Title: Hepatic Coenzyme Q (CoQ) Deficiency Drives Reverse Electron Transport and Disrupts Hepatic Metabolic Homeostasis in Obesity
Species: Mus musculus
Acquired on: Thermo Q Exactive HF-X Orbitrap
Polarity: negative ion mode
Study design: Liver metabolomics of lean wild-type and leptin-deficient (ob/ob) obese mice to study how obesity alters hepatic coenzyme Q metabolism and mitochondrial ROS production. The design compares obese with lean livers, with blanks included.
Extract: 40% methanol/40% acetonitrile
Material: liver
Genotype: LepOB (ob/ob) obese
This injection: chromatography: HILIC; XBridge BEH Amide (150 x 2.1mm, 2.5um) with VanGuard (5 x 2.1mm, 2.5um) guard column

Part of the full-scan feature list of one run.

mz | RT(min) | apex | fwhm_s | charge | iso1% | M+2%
151.061 | 4.32 | 3.3e5 | 9 | 1 | 5 | -
194.906 | 4.32 | 2.4e5 | 84 | - | - | -
94.981 | 4.34 | 1.2e6 | 73 | - | - | -
146.046 | 4.34 | 3.6e5 | 7 | 1 | 5 | -
76.970 | 4.34 | 1.8e5 | 49 | - | - | -
164.000 | 4.37 | 1.8e5 | 10 | - | - | -
261.029 | 4.37 | 1.8e5 | 7 | - | - | -
105.019 | 4.37 | 1.6e5 | 7 | - | - | -
123.983 | 4.43 | 2.1e5 | 7 | - | - | -
124.033 | 4.43 | 1.8e5 | 4 | - | - | -
418.001 | 4.43 | 1.7e5 | 50 | 1 | 6 | 15
130.087 | 4.46 | 2.8e6 | 12 | 1 | 7 | -
249.022 | 4.46 | 2.2e6 | 9 | 1 | 4 | 7
206.011 | 4.46 | 8.6e5 | 50 | 1 | 4 | 4
499.051 | 4.46 | 1.9e5 | 9 | 1 | 8 | 17
103.957 | 4.46 | 1.8e5 | 104 | - | - | -
521.033 | 4.46 | 1.5e5 | 10 | 1 | 10 | 20
187.073 | 4.48 | 4.9e5 | 14 | 1 | 6 | -
126.012 | 4.48 | 3.3e5 | 14 | - | - | -
123.982 | 4.48 | 2.6e5 | 6 | - | - | -
124.032 | 4.48 | 2.2e5 | 10 | - | - | -
176.093 | 4.52 | 3.4e5 | 9 | 1 | 9 | -
73.029 | 4.60 | 8.6e5 | 166 | - | - | -
155.002 | 4.60 | 4.8e5 | 184 | 1 | 2 | -
119.017 | 4.60 | 3.7e5 | 76 | - | - | -
147.947 | 4.60 | 3.1e5 | 126 | - | - | -
101.061 | 4.60 | 2.4e5 | 232 | 1 | 6 | -
172.958 | 4.71 | 7.3e5 | 24 | - | - | -
194.906 | 4.71 | 1.8e5 | 17 | - | - | -
123.982 | 4.71 | 1.7e5 | 13 | - | - | -
148.044 | 4.80 | 1.8e5 | 15 | - | - | -
154.947 | 4.80 | 1.7e5 | 24 | - | - | -
174.954 | 4.83 | 1.9e5 | 12 | - | - | -
124.033 | 4.83 | 1.5e5 | 5 | - | - | -
375.950 | 4.85 | 2.0e5 | 21 | 1 | 14 | -
271.004 | 4.91 | 2.4e6 | 52 | 1 | 4 | 9
136.863 | 4.91 | 9.6e5 | 38 | - | - | -
297.973 | 4.91 | 7.6e5 | 25 | 1 | 2 | 28
123.931 | 4.91 | 1.8e5 | 8 | - | - | -
124.083 | 4.91 | 1.6e5 | 8 | - | - | -
